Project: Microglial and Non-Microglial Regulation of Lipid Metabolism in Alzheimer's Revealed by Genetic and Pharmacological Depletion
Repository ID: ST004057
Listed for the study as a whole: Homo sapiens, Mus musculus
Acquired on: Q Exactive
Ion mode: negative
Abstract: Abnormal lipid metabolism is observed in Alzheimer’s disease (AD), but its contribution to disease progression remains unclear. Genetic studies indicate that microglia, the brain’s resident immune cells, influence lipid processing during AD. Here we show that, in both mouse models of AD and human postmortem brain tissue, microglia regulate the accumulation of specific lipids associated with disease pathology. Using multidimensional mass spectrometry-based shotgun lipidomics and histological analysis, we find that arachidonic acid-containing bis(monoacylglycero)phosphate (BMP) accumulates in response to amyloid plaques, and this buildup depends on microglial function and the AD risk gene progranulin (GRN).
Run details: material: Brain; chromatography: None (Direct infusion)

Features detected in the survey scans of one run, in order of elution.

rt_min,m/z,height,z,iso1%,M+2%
0.74,858.618,7.6e4,-,-,-
0.74,630.491,7.1e4,-,-,-
0.74,908.636,6.1e4,-,-,-
0.74,731.979,5.4e4,-,-,-
0.74,762.008,5.4e4,-,-,-
0.74,597.068,5.3e4,-,-,-
0.74,632.507,5.1e4,-,-,-
0.74,780.563,5.0e4,-,-,-
0.75,709.454,7.6e4,-,-,-
0.75,682.473,6.8e4,-,-,-
0.75,630.537,6.7e4,-,-,-
0.75,753.499,6.1e4,-,-,-
0.75,706.939,6.1e4,-,-,-
0.75,763.521,5.9e4,-,-,-
0.75,839.635,5.9e4,-,-,-
0.75,831.545,5.8e4,-,-,-
0.75,867.545,5.7e4,-,-,-
0.75,831.522,5.6e4,-,-,-
0.75,759.488,5.6e4,-,-,-
0.75,826.576,5.2e4,-,-,-
0.75,573.031,5.0e4,-,-,-
0.75,878.493,4.8e4,-,-,-
0.75,840.561,4.4e4,-,-,-
0.75,604.512,4.3e4,-,-,-
0.75,629.373,4.2e4,-,-,-
0.76,745.995,7.4e4,-,-,-
0.76,524.295,5.4e4,-,-,-
0.78,606.886,6.5e4,-,-,-
0.80,707.037,7.6e4,-,-,-
0.80,619.285,7.2e4,-,-,-
0.80,786.847,6.9e4,-,-,-
0.80,849.030,6.6e4,-,-,-
0.80,688.946,6.6e4,-,-,-
0.80,648.045,6.5e4,-,-,-
0.80,764.998,6.3e4,-,-,-
0.80,760.011,6.3e4,-,-,-
0.80,920.607,6.3e4,-,-,-
0.80,666.055,6.2e4,-,-,-
0.80,769.090,6.0e4,-,-,-
0.80,627.528,6.0e4,-,-,-
0.80,755.574,6.0e4,-,-,-
0.80,936.915,5.8e4,-,-,-
0.80,688.991,5.7e4,-,-,-
0.80,619.072,5.7e4,-,-,-
0.80,798.959,5.6e4,-,-,-
0.80,881.513,5.6e4,-,-,-
0.80,695.079,5.5e4,-,-,-
0.80,671.140,5.4e4,-,-,-
0.80,854.960,5.3e4,-,-,-
0.80,611.083,5.0e4,-,-,-
0.80,717.120,4.9e4,-,-,-
0.81,832.512,6.0e4,-,-,-
0.81,652.039,5.6e4,-,-,-
0.81,805.048,5.1e4,-,-,-
0.81,748.925,4.2e4,-,-,-
0.81,790.039,3.6e4,-,-,-
0.81,754.081,3.1e4,-,-,-
0.83,734.530,4.3e4,-,-,-
0.85,752.549,4.2e4,-,-,-
0.86,682.006,4.2e4,-,-,-
0.88,823.539,7.4e4,-,-,-
0.88,793.556,7.2e4,-,-,-
0.88,821.625,7.1e4,-,-,-
0.88,880.532,6.9e4,-,-,-
0.88,952.928,6.8e4,-,-,-
0.88,955.926,6.6e4,-,-,-
0.88,739.506,6.4e4,-,-,-
0.88,603.473,6.4e4,-,-,-
0.88,817.067,6.3e4,-,-,-
0.88,784.482,6.2e4,-,-,-
0.88,600.069,6.0e4,-,-,-
0.88,616.081,6.0e4,-,-,-
0.88,754.916,5.6e4,-,-,-
0.88,848.590,5.6e4,-,-,-
0.88,853.024,5.3e4,-,-,-
0.88,844.539,5.2e4,-,-,-
0.88,814.911,5.0e4,-,-,-
0.90,861.592,7.0e4,-,-,-
0.90,960.930,6.6e4,-,-,-
0.90,812.914,3.8e4,-,-,-
0.91,902.598,6.7e4,-,-,-
0.91,888.932,6.7e4,-,-,-
0.91,844.602,6.6e4,-,-,-
0.91,551.089,6.4e4,-,-,-
0.91,782.524,6.4e4,-,-,-
0.91,836.469,6.2e4,-,-,-
0.91,625.099,6.0e4,-,-,-
0.91,717.022,4.8e4,-,-,-
0.91,722.952,4.6e4,-,-,-
0.92,710.038,4.3e4,-,-,-
0.92,798.959,3.9e4,-,-,-
0.92,781.953,3.8e4,-,-,-
0.92,852.837,6.5e4,-,-,-
0.92,868.975,6.2e4,-,-,-
0.92,692.089,4.7e4,-,-,-
0.95,676.076,4.5e4,-,-,-
0.96,652.039,5.8e4,-,-,-
0.96,876.664,4.3e4,-,-,-
0.96,539.261,3.9e4,-,-,-
0.97,769.090,6.5e4,-,-,-
